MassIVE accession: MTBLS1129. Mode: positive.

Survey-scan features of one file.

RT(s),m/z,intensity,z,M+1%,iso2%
386,301.609,2.3e3,-,-,-
386,536.229,2.2e3,-,-,-
387,475.216,1.3e4,-,-,-
387,480.530,3.5e3,-,-,-
387,251.642,2.3e3,-,-,-
387,459.247,2.1e3,-,-,-
387,339.289,1.2e4,1,23,-
387,462.298,1.1e4,1,28,-
387,498.230,2.9e3,-,-,-
388,284.330,1.3e4,1,18,-
388,289.658,7.9e3,-,-,-
388,475.412,4.2e3,1,25,-
388,331.127,2.9e3,-,-,-
388,606.551,2.3e3,-,-,-
388,457.206,2.0e3,-,-,-
388,322.631,1.3e4,2,36,-
388,314.642,5.1e3,2,45,-
388,272.666,8.7e3,2,44,-
388,560.310,6.3e3,-,-,-
388,281.659,5.5e3,-,-,-
388,522.767,5.5e3,-,-,-
388,541.330,5.4e3,2,61,-
388,485.261,5.0e3,1,24,-
388,629.312,3.4e3,1,36,-
388,478.275,2.3e3,2,46,-
388,628.287,2.0e3,-,-,-
389,623.298,8.9e3,1,26,-
389,504.344,8.3e3,1,24,-
389,499.302,8.1e3,2,49,-
389,590.329,4.6e3,1,35,-
389,539.241,3.5e3,-,-,-
389,258.130,3.0e3,-,-,-
389,331.622,2.9e3,-,-,-
389,290.159,2.2e3,-,-,-
389,528.365,2.1e3,-,-,-
389,420.285,2.1e3,-,-,-
389,433.201,1.4e4,1,19,-
389,456.218,5.9e3,-,-,-
389,266.284,5.5e3,1,29,-
389,474.227,4.3e3,-,-,-
389,282.907,3.8e3,-,-,-
389,506.275,3.7e3,-,-,-
389,417.236,2.6e3,-,-,-
389,260.658,4.2e3,-,-,-
389,372.347,3.8e3,1,28,-
389,247.633,2.7e3,-,-,-
389,375.251,2.2e3,-,-,-
389,448.340,2.2e3,-,-,-
390,400.304,5.5e3,-,-,-
390,247.630,2.5e3,-,-,-
390,237.002,2.2e3,-,-,-
390,481.346,1.2e4,-,-,-
390,301.075,3.6e3,-,-,-
390,530.325,2.7e3,-,-,-
390,236.999,2.4e3,-,-,-
390,259.648,9.1e3,2,30,-
390,471.173,4.7e3,-,-,-
390,564.298,3.1e3,-,-,-
391,332.334,1.1e4,-,-,-
391,318.877,1.1e4,-,-,-
391,338.345,9.9e3,-,-,-
391,231.908,9.2e3,-,-,-
391,101.951,9.1e3,-,-,-
391,280.096,6.1e3,-,-,-
391,77.040,3.8e3,-,-,-
391,343.197,2.8e3,-,-,-
391,361.867,2.1e3,-,-,-
391,572.371,9.4e3,1,31,-
391,272.936,6.1e3,-,-,-
391,216.086,2.1e3,-,-,-
391,409.113,2.1e3,-,-,-
391,548.374,2.0e3,1,49,-
392,282.903,3.8e3,-,-,-
392,305.663,2.6e3,2,37,-
392,734.570,2.1e3,-,-,-
392,279.092,7.7e3,1,21,-
392,502.293,4.3e3,-,-,-
392,300.992,8.1e3,1,18,14
392,363.319,4.3e3,-,-,-
393,301.140,8.6e3,1,18,-
393,271.154,2.9e3,-,-,-
393,761.589,2.6e3,-,-,-
393,399.176,7.7e3,-,-,-
393,272.933,6.8e3,-,-,-
393,383.406,3.6e3,-,-,-
393,273.914,3.1e3,-,-,-
393,445.174,2.3e3,-,-,-
393,259.153,3.5e3,-,-,-
393,261.130,3.2e3,-,-,-
393,371.100,2.6e3,1,36,21
393,367.283,2.1e3,-,-,-
394,508.303,3.8e3,-,-,-
394,257.979,3.0e3,-,-,-
394,355.068,2.6e3,1,39,-
394,790.556,3.2e3,-,-,-
394,125.087,4.2e3,-,-,-
395,510.355,5.4e3,1,24,-
395,414.319,3.5e3,1,28,-
395,371.266,2.0e3,-,-,-
395,515.200,9.1e3,-,-,-
